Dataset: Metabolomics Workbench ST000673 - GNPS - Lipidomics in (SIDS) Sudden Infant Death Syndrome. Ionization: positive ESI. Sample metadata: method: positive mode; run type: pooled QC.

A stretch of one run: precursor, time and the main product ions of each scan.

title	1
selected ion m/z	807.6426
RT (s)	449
m/e       intensity
184.0727  1
624.5660  11
748.5598  19
807.6318  100

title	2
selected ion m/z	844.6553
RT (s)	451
m/e       intensity
184.0726  14
664.6233  5
682.6354  14
784.5792  5
785.5446  16
786.6034  100

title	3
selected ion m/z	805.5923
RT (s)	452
m/e       intensity
143.1539  17
184.0732  15
219.1716  1
360.2701  2
362.2732  1
446.3400  1
664.5635  2
664.5859  1
746.4751  4
747.5677  2
747.6088  10
788.6033  1
800.5613  2
805.5999  100

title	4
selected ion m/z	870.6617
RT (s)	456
m/e       intensity
184.0726  11
687.5668  5
810.5942  7
811.5593  25
812.6147  100

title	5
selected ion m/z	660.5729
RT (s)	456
m/e       intensity
203.1796  6
269.2260  9
287.2369  17
313.2729  6
337.2742  8
339.2893  100
361.2750  16
625.5189  71
643.5309  63

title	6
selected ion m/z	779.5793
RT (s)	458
m/e       intensity
184.0731  7
387.2896  11
388.2889  8
392.3000  5
393.2913  4
596.5908  6
615.4923  3
720.5853  9
720.6097  4
721.5977  3
762.5913  6
773.6496  9
774.6450  3
779.5851  100

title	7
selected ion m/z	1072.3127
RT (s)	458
m/e       intensity
221.0849  1
223.0621  1
266.9987  2
281.0511  4
341.0154  4
355.0699  12
371.1011  13
429.0875  9
445.1208  9
503.1082  6
519.1361  2
815.2083  2
1037.2709 9
1072.3074 100

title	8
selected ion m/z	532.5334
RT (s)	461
m/e       intensity
89.0623   6
143.0156  27
151.0964  40
319.2820  7
329.2158  35
333.3063  5
515.4138  100
532.5256  95

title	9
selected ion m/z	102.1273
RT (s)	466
m/e       intensity
58.0685   14
60.0484   48
60.0852   17
72.0834   3
74.0988   10
102.1294  100

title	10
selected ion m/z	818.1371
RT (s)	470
m/e       intensity
184.0734  87
185.0766  11
638.5892  15
639.5900  9
653.6052  8
759.5571  9
760.5837  55
762.5640  20
776.5955  15
777.5880  18
799.6691  100
800.6693  61
813.6837  80
814.6848  91

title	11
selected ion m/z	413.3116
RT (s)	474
m/e       intensity
86.0957   2
88.1137   2
93.0812   2
136.9298  4
162.9464  12
184.0737  3
222.0225  6
264.2725  11
301.1452  14
319.2000  5
320.1976  5
404.3018  4
404.3121  26
413.3102  100

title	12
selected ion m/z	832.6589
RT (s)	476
m/e       intensity
184.0718  6
361.2763  1
472.3570  2
612.6121  1
626.5850  1
630.6202  3
691.6136  1
750.5893  1
759.5748  2
773.5069  4
774.6338  23
797.6522  1
803.1110  2
832.6558  100
